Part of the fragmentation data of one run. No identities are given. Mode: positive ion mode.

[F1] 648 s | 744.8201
90.9710 6
158.9589 25
197.9679 9
226.9432 63
265.9513 47
268.9508 6
270.9677 6
362.9141 8
628.7369 10
741.1403 11
741.4769 27
741.9896 6
742.4719 7
744.8179 100

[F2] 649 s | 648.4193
158.9593 4
226.9458 3
243.9331 1
337.0946 99
338.0987 14
339.1001 1
628.6102 1
628.7408 100
629.0752 91
629.4093 47
629.7426 21
630.0794 6
630.4095 1
648.4213 72

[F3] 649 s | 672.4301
129.9834 19
158.9581 10
226.9448 40
265.9540 30
628.7401 78
629.0774 77
629.4106 55
629.7421 22
647.4160 9
648.0872 55
648.4247 66
648.7583 24
649.0972 12
672.4276 100

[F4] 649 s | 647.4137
90.9715 1
158.9597 2
226.9450 5
337.0944 100
338.0984 9
628.3284 1
628.6739 3
628.7405 89
628.9355 1
629.0759 86
629.4095 34
629.7467 12
630.0804 2
647.4157 19

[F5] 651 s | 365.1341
90.9758 95
158.9637 58
226.9502 30
365.1342 100

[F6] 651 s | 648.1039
158.9630 1
226.9496 2
243.9417 1
337.1029 42
338.1073 6
447.2874 1
621.4115 1
628.7556 29
629.0917 27
629.4265 15
629.7599 5
630.0928 2
630.4153 1
648.1039 100

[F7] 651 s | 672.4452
129.9865 7
226.9520 21
265.9594 17
628.7542 21
629.0895 20
629.4286 16
647.4346 9
647.7679 10
648.1021 87
648.4391 100
648.7728 48
649.1050 26
649.4412 10
672.4456 40

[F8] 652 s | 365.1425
90.9782 79
158.9666 75
226.9535 23
243.1054 7
365.1423 100

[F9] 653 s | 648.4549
158.9675 1
226.9557 1
337.1111 21
338.1138 3
389.2590 1
438.2953 1
628.7709 8
629.1044 8
629.4409 4
629.7760 1
648.4537 100

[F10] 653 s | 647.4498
226.9534 6
337.1106 100
338.1154 12
389.2568 4
409.2766 3
447.2964 4
467.3171 3
505.3447 3
621.4316 4
628.7723 34
629.1069 34
629.4391 15
629.7815 6
647.4485 66

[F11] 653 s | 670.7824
158.9659 4
226.9554 14
265.9677 7
628.7720 4
629.1056 6
629.4452 4
647.4505 6
647.7849 6
648.1198 85
648.4548 100
648.7905 61
649.1246 34
649.4598 10
649.7904 4

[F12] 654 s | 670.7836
129.9906 3
158.9676 5
226.9561 8
265.9673 5
628.7750 3
629.1119 2
647.4500 5
647.7782 4
648.1202 71
648.4540 100
648.7887 62
649.1232 29
649.4553 9
649.7900 3

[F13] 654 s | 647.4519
226.9576 4
265.9659 3
337.1106 100
338.1150 13
389.2559 6
409.2733 4
447.3039 5
505.3503 4
563.3818 4
621.4338 5
628.7707 20
629.1068 19
629.4396 10
647.4470 67

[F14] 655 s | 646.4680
117.0929 8
226.9556 9
331.2132 7
337.1111 100
389.2578 7
409.2736 9
438.2936 8
447.2963 10
467.3167 9
505.3417 12
563.3853 10
621.4288 10
628.7720 13
629.1105 7

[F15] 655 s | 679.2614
129.9893 2
135.0042 2
226.9554 9
270.9855 2
337.1108 45
338.1169 9
365.1432 100
366.1477 23
367.1433 2
648.1113 4
648.4654 4
648.7919 6
649.1224 2
677.4706 5

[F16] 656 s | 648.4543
337.1109 7
338.1158 1
628.7761 1
629.1005 1
648.4543 100

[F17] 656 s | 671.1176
129.9893 2
158.9664 3
197.9784 1
226.9560 5
265.9677 4
647.4448 3
647.7800 3
648.1202 93
648.4550 100
648.6863 2
648.7900 69
649.1232 34
649.4575 10
649.7900 3

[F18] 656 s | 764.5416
158.9691 2
216.9282 2
218.9250 1
226.9560 7
352.8997 1
354.9034 1
409.2794 1
438.2997 1
467.3156 1
554.3811 1
648.4654 1
648.7897 1
761.9490 1
764.5414 100

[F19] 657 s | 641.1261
351.2345 14
380.2549 13
389.2568 14
409.2755 14
438.2983 23
447.3026 19
467.3229 17
496.3389 15
505.3455 12
638.1038 99
638.4403 100
638.7737 64
639.1049 30
639.4329 16

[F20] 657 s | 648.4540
337.1104 5
338.1154 1
447.3029 1
648.4539 100

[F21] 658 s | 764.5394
117.0919 1
158.9665 1
216.9280 2
226.9554 5
380.2491 1
409.2744 1
438.2969 2
467.3168 1
525.3582 1
648.1259 1
648.4609 1
679.4659 1
737.5093 1
764.5418 100

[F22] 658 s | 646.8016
337.1111 100
380.2567 8
389.2578 13
409.2758 6
409.7796 6
438.2987 13
438.7970 6
447.3017 18
467.3181 9
496.3408 10
505.3404 8
563.3865 12
621.4302 11
643.5552 5

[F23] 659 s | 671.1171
158.9669 1
226.9553 3
265.9671 3
647.4480 1
647.7817 1
648.1193 89
648.3403 1
648.4536 100
648.7885 68
649.0316 1
649.1226 31
649.4571 12
649.7928 4

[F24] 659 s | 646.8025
313.2030 10
337.1106 100
371.2498 10
380.2544 12
389.2577 17
409.2729 13
409.7749 10
438.2969 22
447.2987 17
496.3368 13
505.3424 15
563.3857 14
564.3891 11
621.4270 16

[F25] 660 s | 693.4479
90.9781 4
158.9656 11
216.9268 19
218.9240 4
226.9554 40
648.1182 100
648.4543 89
648.7882 53
649.1213 30
649.4570 12
690.5041 5
691.0089 4
691.4716 40
691.8086 40

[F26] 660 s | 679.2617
90.9781 3
158.9661 3
226.9556 6
270.9837 4
337.1103 46
338.1161 11
365.1422 100
366.1465 24
648.1152 14
648.4512 19
648.7877 9
649.1259 6
653.4527 2
677.4702 3

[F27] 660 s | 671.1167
129.9886 1
226.9552 2
265.9666 2
648.1198 91
648.3356 1
648.4537 100
648.7881 69
649.1232 33
649.4578 12
649.7902 3
667.4628 2
667.8011 3
668.1387 2
668.4759 1

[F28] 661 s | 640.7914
313.2032 46
380.2541 57
389.2552 60
409.2753 70
409.7774 40
438.2955 70
438.7980 49
447.2986 65
467.3189 71
467.8172 57
496.3365 40
638.1019 82
638.4363 100
638.7711 60

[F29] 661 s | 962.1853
226.9562 1
960.6824 100
962.1860 20

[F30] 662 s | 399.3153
90.9770 3
129.9901 13
158.9649 2
261.1129 2
337.1092 2
396.4698 4
397.2996 2
397.4702 2
399.3147 100

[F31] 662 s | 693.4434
90.9773 5
158.9670 9
216.9259 11
218.9283 4
226.9556 31
648.1193 84
648.4514 100
648.7859 67
649.1213 27
649.4561 12
667.7972 10
668.1296 7
691.4737 45
691.8079 40

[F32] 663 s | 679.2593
135.0042 3
226.9564 10
337.1104 49
338.1122 11
365.1423 100
366.1455 28
367.1476 4
648.1171 15
648.4523 19
648.7846 11
649.1233 5
653.1077 3
676.6683 2
677.4723 4

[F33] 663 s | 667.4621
158.9665 2
226.9553 3
256.9631 1
265.9673 1
648.1189 100
648.3638 2
648.4534 97
648.7874 57
649.1210 21
649.4576 5
649.7866 1
664.4789 3
667.4669 11

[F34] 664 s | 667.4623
158.9671 3
226.9543 4
647.7766 1
647.9923 2
648.1193 95
648.3546 2
648.4525 100
648.5807 1
648.7868 54
649.1205 20
649.4590 5
649.7936 2
664.4845 2
667.4648 28

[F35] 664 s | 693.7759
158.9662 12
216.9260 21
226.9548 39
352.9039 9
648.1194 100
648.4539 91
648.7878 67
649.1196 31
667.4654 20
667.8007 21
668.1370 22
691.4754 69
691.8068 68
692.1429 45

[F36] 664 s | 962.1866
226.9537 1
960.4956 1
960.6818 100
962.1881 20

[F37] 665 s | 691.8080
158.9667 16
216.9261 18
226.9557 36
352.9047 12
648.1175 100
648.4517 100
648.7877 62
649.1215 27
666.7921 8
667.4673 46
667.8002 37
668.1382 26
668.4683 7
691.8068 53

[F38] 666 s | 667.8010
90.9771 1
158.9662 3
226.9559 6
647.9838 1
648.1185 100
648.4536 96
648.6772 1
648.7878 51
649.1229 16
649.4557 6
649.7806 2
664.4798 2
667.7994 67

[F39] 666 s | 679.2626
158.9677 4
226.9574 8
337.1111 50
338.1143 13
365.1431 100
366.1438 20
367.1468 3
648.1163 10
648.4519 10
648.7908 4
657.4528 4
657.7844 5
658.1207 3
677.4830 6

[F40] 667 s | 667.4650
90.9766 1
158.9691 2
226.9553 4
256.9698 1
447.2990 1
648.0298 1
648.1199 60
648.3370 1
648.4538 55
648.7888 33
649.1211 14
649.4575 3
664.4761 2
667.4669 100

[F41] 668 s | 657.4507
117.0936 6
158.9677 13
226.9562 10
339.1153 5
371.2412 6
409.2791 5
438.2946 10
438.7956 5
447.2993 11
496.3404 5
505.3422 7
563.3857 6
621.4328 8
657.4514 100

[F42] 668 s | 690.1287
158.9669 9
216.9278 11
226.9565 24
648.1156 27
648.4531 35
648.7903 20
649.1243 9
666.7968 12
667.1282 9
667.4664 92
667.8005 100
668.1352 56
668.4702 38
668.8028 8

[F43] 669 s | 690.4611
158.9696 4
216.9279 7
226.9543 24
648.1209 15
648.4521 14
648.7834 5
649.1196 6
666.7969 9
667.1262 4
667.4655 85
667.8014 100
668.1346 58
668.4686 29
668.8028 11

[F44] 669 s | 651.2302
337.1104 13
338.1146 3
648.1187 87
648.4533 100
648.7877 66
649.1225 28
649.4578 10

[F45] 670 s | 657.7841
157.1044 7
226.9570 7
313.2057 6
380.2589 7
438.2955 9
447.2994 7
467.3150 10
496.3405 9
505.3456 7
525.3560 6
525.8667 7
554.3818 6
642.1205 7
657.7831 100

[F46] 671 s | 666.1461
158.9665 28
226.9549 47
265.9666 14
351.2290 12
380.2526 13
447.3010 16
467.3199 16
496.3359 21
563.3869 16
648.1180 100
648.4504 78
648.7865 38
663.4769 70
664.4721 35

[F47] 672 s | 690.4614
158.9668 3
216.9246 2
226.9542 9
648.4544 2
666.7898 3
667.1291 4
667.4653 98
667.7064 2
667.8000 100
668.1335 68
668.4688 32
668.8071 11
669.1353 4
669.4763 2

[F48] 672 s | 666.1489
158.9665 33
226.9546 77
389.2566 34
409.2772 34
438.2950 27
447.3006 30
467.3199 27
467.8165 21
621.4247 31
648.1155 77
648.4545 73
648.7893 27
663.4745 100
664.4794 35

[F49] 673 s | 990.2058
117.0919 1
158.9673 3
226.9558 6
265.9703 1
337.1113 1
362.9312 2
379.9242 1
430.9169 1
447.9109 3
760.8036 1
960.6781 2
961.1836 2
988.6943 3
990.2034 100

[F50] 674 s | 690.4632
158.9659 1
216.9261 2
226.9561 4
352.9006 1
648.4579 1
666.7936 2
667.1233 2
667.4653 94
667.7996 100
668.1354 63
668.2582 1
668.4686 35
668.8027 13
669.1340 4

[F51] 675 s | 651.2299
158.9645 3
226.9552 8
337.1099 100
338.1136 21
339.1154 2
648.0203 1
648.1182 61
648.4524 63
648.5687 1
648.6248 2
648.7864 39
648.9622 1
649.1200 18
649.4568 7

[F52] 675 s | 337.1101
335.1811 11
335.2249 4
337.1095 100

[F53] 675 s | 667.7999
666.7895 1
667.1260 1
667.2811 1
667.4651 89
667.7994 100
668.1337 69

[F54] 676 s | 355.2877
80.9491 4
82.9460 3
90.9772 12
216.9272 4
355.2879 100

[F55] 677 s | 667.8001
666.7922 1
667.1192 1
667.4651 90
667.7996 100
668.1340 70

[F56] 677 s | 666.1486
158.9674 38
226.9547 53
389.2527 44
409.2757 38
438.2946 45
447.2957 43
467.3158 50
496.3386 40
505.3408 48
525.3624 36
563.3866 49
621.4268 45
663.4773 100
664.4794 39

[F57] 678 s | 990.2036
158.9681 1
226.9557 4
243.9435 1
337.1085 1
362.9326 1
379.9220 1
430.9136 1
447.9056 1
505.3409 1
737.5158 1
990.2032 100

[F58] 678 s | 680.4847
226.9547 11
337.1096 55
338.1136 10
365.1414 100
366.1453 18
389.2564 7
447.3016 10
496.3374 5
505.3437 9
563.3818 7
621.4264 7
677.1364 9
677.4668 9
677.8023 6

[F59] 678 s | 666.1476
158.9676 42
226.9560 89
380.2511 39
389.2563 66
409.2721 52
438.2945 50
447.2998 81
467.3171 60
496.3397 52
505.3420 52
563.3853 44
621.4278 39
663.4707 100
664.4794 58

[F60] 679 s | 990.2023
158.9678 1
226.9575 3
265.9690 1
337.1088 1
362.9302 1
379.9202 1
430.9178 1
447.9133 1
515.8946 1
651.8732 1
795.5500 1
988.2188 1
990.2046 100

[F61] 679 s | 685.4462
158.9673 2
226.9566 2
667.3123 1
667.4654 100
667.8000 87
668.1339 39
668.4658 9
668.8058 2
682.2118 1
682.4642 2
683.4520 1
685.4440 64

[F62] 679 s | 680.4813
226.9543 11
337.1110 53
338.1131 7
365.1420 100
366.1457 20
389.2578 10
438.2923 7
447.2987 14
505.3403 9
563.3806 10
621.4227 12
677.1295 14
677.4662 18
677.8022 6

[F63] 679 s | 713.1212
158.9656 4
226.9552 7
667.4655 88
667.7996 100
668.1339 66
668.4711 32
668.7971 11
669.1409 5
686.8073 5
687.1425 8
710.6464 3
710.8208 39
711.1556 33
711.4898 24

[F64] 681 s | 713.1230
226.9551 6
667.4644 98
667.7994 100
668.1357 66
668.4669 34
668.8024 10
686.8137 8
687.1465 12
687.4808 9
687.8114 7
710.6570 3
710.8195 41
711.1546 41
711.4880 37

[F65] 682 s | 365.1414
90.9779 100
158.9661 81
226.9540 22
243.0996 4
365.1411 95

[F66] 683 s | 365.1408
90.9777 99
158.9667 71
159.9689 4
226.9551 27
243.1059 4
365.1410 100

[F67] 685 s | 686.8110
226.9569 2
380.2504 1
667.4648 80
667.6180 1
667.7997 74
667.9037 1
667.9883 1
668.1356 44
668.4685 18
668.8037 5
669.1360 2
669.4709 1
686.8124 100

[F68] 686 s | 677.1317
129.9888 10
158.9671 13
226.9547 23
265.9673 20
337.1093 46
338.1115 10
365.1404 100
366.1472 19
371.2464 6
389.2547 6
438.2964 6
447.2966 7
505.3416 6
677.1320 61

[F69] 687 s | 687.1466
158.9662 1
226.9541 1
265.9660 1
409.7775 1
438.2981 1
667.4639 31
667.7991 32
667.9885 1
668.1336 17
668.4661 6
668.7988 2
669.1363 1
685.4467 4
687.1466 100

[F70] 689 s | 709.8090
226.9576 4
365.1398 21
366.1449 5
667.4641 9
667.7964 11
668.1317 7
686.1401 5
686.8127 90
687.1460 100
687.4818 76
687.8162 40
688.1459 14
688.4844 5
707.5001 14

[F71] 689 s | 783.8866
158.9647 2
226.9533 8
243.9430 1
265.9662 4
667.8044 1
764.2006 3
764.5369 3
764.8622 2
765.5278 1
779.8774 2
780.2126 1
780.5410 2
780.8726 2
783.8839 100

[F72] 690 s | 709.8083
226.9511 3
365.1402 14
366.1467 2
667.4641 4
667.8003 3
686.1407 3
686.4798 4
686.8110 89
687.1451 100
687.4808 68
687.8147 31
688.1488 15
688.4803 5
707.4970 8

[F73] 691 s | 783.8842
90.9778 1
226.9546 8
243.9458 2
265.9655 3
362.9316 2
686.8165 1
764.5441 1
764.8652 2
779.8749 2
780.1974 3
780.5421 1
780.7883 1
780.8661 1
783.8838 100

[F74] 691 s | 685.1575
226.9541 22
389.2558 22
438.2991 33
447.2952 21
467.3172 27
505.3465 27
621.4272 28
667.4642 100
667.7989 91
668.1240 27
679.4743 23
682.2054 24
682.4634 23
683.4241 21

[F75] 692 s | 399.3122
90.9771 4
129.9885 13
197.9762 4
397.2988 2
399.3132 100

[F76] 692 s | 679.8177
337.1092 45
338.1114 13
365.1408 100
366.1447 20
380.2502 9
409.2724 13
438.2945 9
447.2968 10
467.3146 9
467.8176 8
676.7968 27
677.1323 27
677.4648 26
677.7970 11

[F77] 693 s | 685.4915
226.9533 35
380.2502 36
389.2530 27
438.2938 29
447.2973 32
467.3162 42
496.3354 29
505.3412 38
563.3815 25
621.4186 33
667.4640 100
667.7986 81
668.1334 35
679.4653 36

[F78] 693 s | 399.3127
85.9996 2
90.9776 3
129.9889 13
158.9665 4
197.9790 3
265.9653 3
397.2860 2
399.3117 100

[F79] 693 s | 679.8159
337.1089 47
338.1113 9
365.1402 100
366.1414 23
380.2501 9
389.2571 7
409.2693 14
438.2957 12
447.2944 8
467.3152 10
496.3383 8
676.7925 12
677.1257 12
677.4630 16

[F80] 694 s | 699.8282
90.9777 6
117.0919 6
158.9659 25
226.9540 100
331.2149 5
362.9294 14
389.2542 10
430.9174 6
438.2907 6
447.2946 8
621.4263 6
679.4752 7
696.4798 7
696.8102 5

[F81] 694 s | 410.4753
158.0292 5
410.4761 100

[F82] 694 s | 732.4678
158.9662 5
226.9543 22
265.9638 4
362.9296 4
686.8097 100
687.1434 100
687.4790 65
687.8113 33
688.1469 8
688.4819 5
729.4991 5
730.1649 25
730.4977 27
730.8324 22

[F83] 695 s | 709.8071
226.9558 1
365.1400 7
366.1442 2
686.8098 95
687.1440 100
687.4788 70
687.8134 36
688.1456 12
688.4832 4
706.1581 2
706.4932 1
707.4969 3

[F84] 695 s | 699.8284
90.9779 8
158.9650 19
226.9537 100
294.9404 7
362.9299 15
389.2555 7
447.2995 10
467.3144 10
505.3429 8
679.4641 7
696.1389 9
696.4679 10
696.8107 11
697.1382 7

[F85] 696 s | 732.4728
90.9779 4
129.9883 4
158.9659 8
226.9538 22
265.9643 4
686.8080 100
687.1436 96
687.4789 69
687.8163 38
688.1419 9
706.4828 4
730.1655 28
730.4987 25
730.8365 26

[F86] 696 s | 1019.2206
129.9922 1
158.9668 2
226.9541 7
265.9610 1
337.1095 1
338.1125 1
362.9285 2
401.9430 1
420.8861 1
430.9231 1
1015.7496 1
1019.2195 100

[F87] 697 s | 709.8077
226.9562 1
365.1389 6
366.1410 1
686.6418 1
686.8104 94
687.1449 100
687.4789 72
687.8138 36
688.1479 16
688.4821 5
706.1594 3
706.4884 2
706.8306 2
707.4955 4

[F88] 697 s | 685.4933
226.9526 69
389.2523 69
409.2719 89
438.2942 100
438.7966 55
447.2959 80
467.3163 93
496.3340 82
505.3389 66
563.3813 77
621.4251 84
679.4711 73
681.6085 56
682.2386 55

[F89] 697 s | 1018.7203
129.9865 1
158.9653 2
226.9533 7
265.9655 2
337.1079 2
362.9309 1
401.9438 2
430.9187 2
1018.7203 100

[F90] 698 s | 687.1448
686.4645 1
686.8101 91
687.1448 100
687.4794 68

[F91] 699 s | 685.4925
226.9535 43
389.2553 100
409.2714 57
438.2936 55
447.2982 76
467.3129 67
496.3332 72
496.8341 51
505.3371 45
525.3572 72
621.4216 56
679.4644 80
681.7946 42
683.4343 43

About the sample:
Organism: Homo sapiens
MS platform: impact
Sample: method: C18 RP-UHPLC, positive mode, Bruker Maxis Impact; material: Urine
Data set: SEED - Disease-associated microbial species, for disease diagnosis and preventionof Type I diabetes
